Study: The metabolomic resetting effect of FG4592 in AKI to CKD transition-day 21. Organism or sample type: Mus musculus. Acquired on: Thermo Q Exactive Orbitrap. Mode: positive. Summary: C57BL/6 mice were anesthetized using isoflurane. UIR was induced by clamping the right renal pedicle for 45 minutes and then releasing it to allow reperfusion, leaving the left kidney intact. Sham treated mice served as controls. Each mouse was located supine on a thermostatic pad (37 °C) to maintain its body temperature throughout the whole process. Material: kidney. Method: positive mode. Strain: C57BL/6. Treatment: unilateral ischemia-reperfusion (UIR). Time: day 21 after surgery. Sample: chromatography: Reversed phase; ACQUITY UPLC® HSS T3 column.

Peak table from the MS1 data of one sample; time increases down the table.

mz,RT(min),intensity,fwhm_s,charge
154.1,1.82,2.2e5,8,-
120.1,1.85,1.5e6,11,-
324.2,1.85,1.0e6,17,-
224.1,1.85,5.6e5,13,-
129.1,1.85,4.4e5,16,-
200.0,1.85,3.4e5,24,-
317.1,1.85,3.1e5,18,-
127.0,1.87,3.2e6,16,-
184.1,1.87,3.5e5,13,-
204.1,1.90,4.1e6,7,1
120.1,1.90,9.0e5,4,-
152.1,1.90,7.2e5,6,-
140.1,1.90,6.3e5,19,-
111.1,1.90,5.5e5,13,-
212.1,1.90,5.1e5,6,-
194.1,1.90,4.1e5,17,-
131.0,1.90,3.0e5,23,-
117.1,1.90,2.1e5,27,-
325.0,1.92,1.2e6,13,-
201.1,1.92,6.4e5,7,-
428.0,1.92,6.4e5,16,-
161.1,1.92,6.1e5,6,-
278.0,1.92,5.5e5,6,-
223.1,1.92,5.2e5,23,-
168.1,1.92,2.4e5,11,-
127.0,1.94,3.0e6,13,-
128.1,1.94,2.9e6,8,-
150.0,1.94,2.0e6,22,-
101.1,1.94,1.9e6,22,-
200.1,1.94,1.9e6,4,-
171.1,1.94,1.8e6,7,1
155.1,1.94,1.7e6,6,-
190.1,1.94,1.6e6,6,-
172.1,1.94,1.4e6,7,-
210.1,1.94,1.3e6,4,1
143.0,1.94,1.3e6,7,-
230.1,1.94,8.3e5,7,-
171.1,1.94,7.2e5,4,-
194.0,1.94,7.0e5,6,-
166.1,1.94,6.4e5,30,-
153.1,1.94,4.0e5,19,-
98.1,1.94,3.9e5,19,-
180.1,1.94,3.4e5,7,-
154.1,1.94,3.1e5,8,-
140.0,1.94,3.1e5,7,-
167.1,1.94,2.9e5,23,-
252.0,1.94,2.7e5,6,-
179.1,1.94,2.2e5,25,-
242.6,1.94,2.1e5,7,-
167.1,1.94,2.0e5,9,-
194.0,1.97,3.0e6,4,-
137.0,1.97,2.6e6,8,1
174.1,1.97,2.4e6,6,-
128.1,1.97,2.2e6,19,-
283.1,1.97,1.9e6,4,-
114.1,1.97,1.4e6,4,1
190.1,1.97,1.3e6,6,-
169.1,1.97,1.2e6,6,-
188.1,1.97,1.2e6,6,-
228.1,1.97,6.9e5,10,-
221.2,1.97,2.4e5,18,-
148.1,1.99,3.4e6,13,1
192.0,1.99,3.1e6,6,-
244.1,1.99,2.2e6,9,-
112.0,1.99,1.8e6,6,-
123.1,1.99,1.3e6,28,-
233.1,1.99,1.2e6,7,-
228.1,1.99,1.1e6,7,-
248.1,1.99,3.7e5,10,-
145.0,2.01,3.3e6,19,-
431.1,2.01,8.5e5,6,-
185.1,2.01,7.6e5,7,-
307.2,2.01,6.2e5,8,-
237.2,2.01,4.4e5,9,-
161.1,2.01,3.4e5,6,-
189.1,2.04,3.9e6,5,-
173.1,2.04,1.5e6,4,1
224.1,2.04,1.3e6,6,-
222.0,2.04,1.1e6,8,-
286.1,2.04,1.1e6,4,-
341.1,2.04,8.5e5,6,-
188.1,2.04,4.3e5,5,-
415.0,2.04,3.1e5,10,-
191.0,2.06,3.1e6,3,1
245.1,2.06,2.9e6,5,1
151.1,2.06,2.6e6,5,-
226.1,2.06,2.5e6,3,1
364.1,2.06,2.1e6,5,-
102.1,2.06,2.1e6,8,-
244.1,2.06,2.1e6,5,1
168.1,2.06,2.0e6,5,1
114.1,2.06,1.6e6,26,-
254.1,2.06,1.6e6,4,1
214.1,2.06,1.5e6,5,-
307.1,2.06,1.5e6,11,-
218.1,2.06,1.4e6,5,-
100.0,2.06,1.4e6,6,-
287.1,2.06,1.2e6,5,1
261.1,2.06,1.1e6,8,-
187.1,2.06,1.1e6,5,-
157.1,2.06,1.0e6,3,-
334.2,2.06,9.8e5,9,-
201.1,2.06,7.9e5,5,-
283.1,2.06,7.7e5,6,-
151.1,2.06,7.2e5,6,-
361.2,2.06,6.0e5,4,-
88.1,2.06,3.6e5,24,-
779.4,2.06,3.2e5,6,-
194.1,2.06,2.4e5,8,-
102.1,2.08,4.3e6,5,-
177.1,2.08,4.0e6,3,1
215.1,2.08,3.8e6,3,1
146.1,2.08,3.4e6,5,-
232.2,2.08,3.4e6,5,-
190.1,2.08,3.3e6,6,-
131.1,2.08,3.2e6,5,-
156.1,2.08,3.0e6,5,1
114.0,2.08,2.7e6,5,-
199.1,2.08,2.5e6,5,-
213.1,2.08,2.5e6,6,-
217.1,2.08,2.4e6,5,-
163.1,2.08,1.9e6,5,1
234.1,2.08,1.9e6,6,-
232.1,2.08,1.9e6,5,-
119.0,2.08,1.8e6,6,-
212.1,2.08,1.8e6,5,-
276.1,2.08,1.7e6,5,-
247.1,2.08,1.7e6,5,-
154.0,2.08,1.5e6,5,-
313.1,2.08,1.4e6,6,-
154.0,2.08,1.3e6,6,-
180.1,2.08,1.3e6,5,-
327.0,2.08,1.2e6,3,-
112.1,2.08,1.1e6,6,-
170.0,2.08,1.1e6,3,-
188.1,2.08,1.0e6,5,-
304.2,2.08,1.0e6,6,-
313.0,2.08,9.1e5,5,-
128.0,2.08,9.1e5,5,-
143.1,2.08,4.4e5,12,-
260.1,2.08,3.6e5,8,-
211.1,2.08,3.6e5,10,-
181.1,2.08,2.9e5,8,-
92.7,2.08,2.8e5,6,-
428.1,2.08,2.7e5,21,-
241.2,2.10,1.5e6,10,-
114.0,2.10,1.4e6,8,-
326.1,2.10,1.4e6,6,1
142.1,2.10,7.4e5,9,-
326.1,2.10,6.2e5,4,-
447.3,2.10,2.1e5,8,-
239.1,2.12,2.1e6,4,-
128.1,2.12,1.4e6,6,-
460.2,2.12,1.1e6,4,-
363.2,2.12,1.0e6,6,-
267.1,2.12,9.4e5,5,-
164.1,2.12,6.1e5,9,-
91.0,2.12,5.8e5,6,-
288.1,2.12,4.9e5,8,-
95.1,2.12,4.6e5,8,-
166.1,2.14,3.7e6,11,-
194.1,2.14,1.4e6,9,-
398.1,2.14,1.3e6,5,-
83.1,2.14,8.4e5,27,-
146.1,2.14,7.3e5,59,-
100.0,2.14,6.6e5,13,-
322.1,2.14,5.3e5,6,-
203.1,2.14,4.8e5,13,-
99.5,2.14,3.2e5,5,-
175.1,2.14,2.7e5,12,-
269.1,2.16,8.2e5,9,-
99.1,2.16,3.7e5,7,-
235.0,2.16,3.4e5,9,-
221.2,2.16,2.8e5,7,-
168.1,2.16,2.4e5,4,-
230.1,2.19,3.5e6,7,-
158.1,2.19,1.9e6,16,-
155.0,2.19,1.1e6,57,-
89.1,2.19,5.7e5,6,-
174.1,2.19,4.6e5,9,-
162.1,2.19,4.2e5,13,-
143.1,2.19,2.7e5,6,-
99.0,2.21,1.6e6,37,-
128.1,2.21,1.4e6,10,-
232.1,2.21,8.8e5,10,-
110.0,2.21,6.2e5,16,-
111.1,2.21,5.1e5,6,-
172.1,2.21,4.6e5,10,-
140.1,2.21,3.9e5,7,-
135.0,2.21,2.3e5,9,-
145.1,2.21,2.3e5,5,-
222.1,2.21,2.0e5,7,-
153.0,2.24,3.1e6,18,-
205.1,2.24,1.8e6,7,-
126.1,2.24,7.9e5,10,-
87.0,2.24,6.9e5,13,-
234.9,2.24,5.8e5,24,-
155.1,2.24,3.2e5,6,-
112.1,2.24,2.8e5,82,-
127.1,2.24,2.2e5,10,-
171.1,2.26,1.7e6,10,1
230.1,2.26,1.1e6,9,-
120.1,2.26,8.3e5,16,-
224.1,2.26,8.1e5,9,-
234.1,2.26,2.1e5,6,-
455.1,2.29,1.2e6,15,1
156.0,2.29,8.3e5,16,1
216.1,2.29,3.9e5,6,-
169.1,2.29,3.5e5,9,-
125.1,2.29,3.2e5,22,-
179.1,2.29,2.3e5,14,-
116.1,2.31,2.0e6,37,1
102.1,2.31,1.8e6,13,1
182.1,2.31,1.4e6,15,-
126.1,2.31,1.0e6,40,-
190.0,2.31,4.8e5,28,-
135.1,2.31,2.2e5,15,-
163.0,2.31,2.0e5,35,-
205.1,2.33,3.4e6,12,-
127.0,2.33,2.8e6,28,-
144.1,2.33,1.0e6,7,1
111.1,2.33,6.5e5,10,-
133.0,2.33,6.0e5,4,-
187.1,2.33,3.1e5,31,-
167.1,2.33,2.4e5,18,-
205.1,2.36,2.9e6,15,-
174.1,2.36,1.6e6,7,1
128.1,2.36,1.5e6,13,-
364.1,2.36,8.2e5,10,-
107.1,2.36,4.6e5,7,-
276.1,2.36,4.5e5,7,-
314.1,2.36,3.5e5,16,-
155.1,2.36,3.3e5,19,-
168.1,2.36,3.0e5,60,1
162.1,2.36,3.0e5,31,-
221.2,2.36,2.6e5,21,-
154.1,2.36,2.3e5,9,-
263.1,2.36,2.3e5,13,-
133.1,2.36,2.1e5,19,-
102.1,2.38,1.8e6,4,1
143.0,2.38,1.2e6,24,-
144.1,2.38,1.1e6,5,-
224.1,2.38,9.9e5,7,-
140.1,2.38,4.5e5,13,-
137.1,2.38,3.9e5,19,-
100.1,2.38,2.8e5,26,-
154.1,2.38,2.5e5,18,-
99.1,2.41,3.9e5,18,-
179.1,2.41,2.2e5,15,-
194.1,2.43,3.6e6,13,1
294.2,2.43,3.1e6,9,1
324.2,2.43,2.6e6,28,-
216.1,2.43,2.3e6,6,1
104.1,2.43,1.5e6,27,-
204.1,2.43,1.0e6,7,-
301.1,2.43,6.7e5,25,1
166.1,2.43,5.2e5,9,-
237.2,2.43,4.5e5,16,-
195.1,2.43,3.9e5,15,-
282.9,2.43,2.8e5,10,-
326.0,2.43,2.7e5,6,-
154.1,2.43,2.4e5,10,-
84.1,2.43,2.3e5,80,-
349.1,2.43,2.0e5,10,-
224.1,2.46,1.2e6,16,-
144.1,2.46,1.1e6,24,-
276.1,2.46,1.1e6,16,1
158.1,2.46,1.1e6,12,-
133.1,2.46,1.1e6,6,-
107.1,2.46,5.3e5,28,-
192.1,2.46,3.8e5,6,-
608.1,2.46,2.6e5,23,-
133.0,2.48,4.1e6,6,-
198.1,2.48,3.5e5,15,-
147.1,2.48,3.3e5,10,-
148.0,2.48,2.9e5,9,-
117.1,2.48,2.4e5,12,-
133.0,2.51,4.2e6,9,-
294.2,2.51,3.2e6,4,1
151.1,2.51,1.4e6,9,-
104.1,2.51,7.9e5,7,-
325.2,2.51,5.6e5,30,-
129.1,2.51,4.8e5,22,-
203.1,2.51,4.4e5,12,-
135.1,2.51,3.0e5,29,-
236.1,2.51,2.9e5,12,-
113.0,2.53,2.3e6,9,-
128.1,2.53,1.2e6,6,-
200.1,2.53,8.5e5,9,-
221.1,2.53,3.1e5,6,-
101.1,2.53,2.1e5,12,-
145.0,2.55,2.7e6,27,-
127.0,2.55,2.1e6,29,-
159.0,2.55,1.3e6,7,-
182.1,2.55,5.8e5,12,-
205.1,2.55,4.3e5,12,-
262.1,2.55,2.8e5,9,-
103.1,2.55,2.1e5,18,-
152.1,2.58,2.5e6,12,1
294.2,2.58,2.4e6,12,-
127.0,2.58,2.3e6,6,-
205.1,2.58,2.1e6,7,-
130.1,2.58,8.5e5,18,-
219.1,2.58,4.8e5,7,-
156.1,2.58,2.9e5,21,-
143.1,2.58,2.8e5,12,-
145.0,2.61,2.5e6,7,-
324.2,2.61,2.5e6,6,-
410.3,2.61,2.1e6,10,1
214.1,2.61,1.1e6,6,-
143.0,2.61,1.1e6,12,-
213.1,2.61,6.2e5,13,-
133.1,2.61,4.9e5,9,-
194.1,2.61,4.6e5,10,-
231.2,2.61,4.1e5,12,-
269.1,2.61,3.6e5,9,-
112.1,2.61,2.8e5,9,-
127.0,2.63,2.8e6,6,-
214.1,2.63,2.7e6,6,1
104.1,2.63,1.6e6,15,-
156.0,2.63,9.3e5,9,1
158.1,2.63,8.7e5,12,-
180.1,2.63,4.3e5,229,-
221.2,2.63,3.8e5,13,-
121.1,2.63,3.8e5,41,-
152.1,2.63,3.2e5,13,-
285.1,2.63,3.0e5,10,-
184.1,2.63,2.9e5,21,-
148.1,2.63,2.1e5,37,-
113.0,2.66,2.3e6,9,-
128.1,2.66,1.5e6,15,-
391.3,2.66,8.8e5,272,-
268.1,2.66,7.3e5,12,-
215.1,2.66,5.2e5,9,-
147.1,2.66,2.5e5,10,-
145.0,2.68,2.8e6,12,-
294.1,2.68,6.1e5,9,-
129.1,2.68,4.8e5,29,-
182.1,2.68,4.7e5,10,-
206.1,2.68,3.3e5,24,-
141.1,2.68,2.3e5,34,-
229.2,2.70,1.3e6,18,-
210.1,2.70,8.2e5,9,1
120.1,2.70,6.5e5,12,-
228.1,2.70,5.0e5,9,-
215.0,2.70,4.7e5,7,-
239.1,2.70,4.4e5,7,-
190.1,2.70,3.8e5,4,-
288.0,2.70,2.8e5,7,-
324.2,2.73,2.5e6,6,1
224.1,2.73,1.2e6,15,-
102.1,2.73,1.1e6,6,-
136.1,2.73,8.7e5,22,-
129.0,2.73,4.2e5,9,-
153.1,2.73,4.1e5,12,-
202.1,2.73,3.5e5,12,-
121.1,2.73,3.3e5,9,-
147.1,2.73,2.7e5,9,-
138.0,2.75,1.8e6,9,1
273.1,2.75,1.6e6,6,1
183.0,2.75,8.4e5,6,-
111.1,2.75,7.5e5,54,-
204.1,2.75,5.6e5,19,-
159.0,2.75,5.1e5,7,-
99.1,2.75,4.2e5,22,-
202.2,2.75,3.6e5,18,-
252.1,2.75,3.1e5,15,-
237.1,2.75,2.8e5,10,-
270.1,2.75,2.7e5,7,-
284.1,2.78,3.4e6,21,1
102.1,2.78,2.0e6,6,-
153.0,2.78,1.1e6,13,-
151.1,2.78,5.3e5,6,-
142.1,2.78,4.4e5,18,-
98.1,2.78,3.3e5,49,-
194.1,2.78,2.8e5,6,-
125.1,2.78,2.5e5,21,-
205.1,2.80,2.6e6,30,-
152.1,2.80,2.4e6,18,-
239.1,2.80,2.1e6,7,1
114.0,2.80,1.5e6,174,-
104.1,2.80,1.2e6,16,-
312.1,2.80,5.5e5,15,-
166.1,2.80,5.4e5,41,-
160.1,2.80,5.4e5,7,-
121.0,2.80,4.2e5,24,-
158.0,2.80,2.6e5,22,-
228.1,2.82,3.3e6,7,-
171.1,2.82,2.0e6,39,-
116.1,2.82,1.7e6,34,-
144.1,2.82,1.7e6,15,1
229.2,2.82,1.5e6,15,-
199.2,2.82,7.6e5,44,-
156.0,2.82,7.3e5,16,1
156.1,2.82,3.6e5,19,-
112.1,2.82,2.4e5,15,-
211.1,2.82,2.0e5,7,-
287.2,2.85,3.0e6,18,1
128.1,2.85,1.4e6,29,-
130.1,2.85,7.0e5,5,-
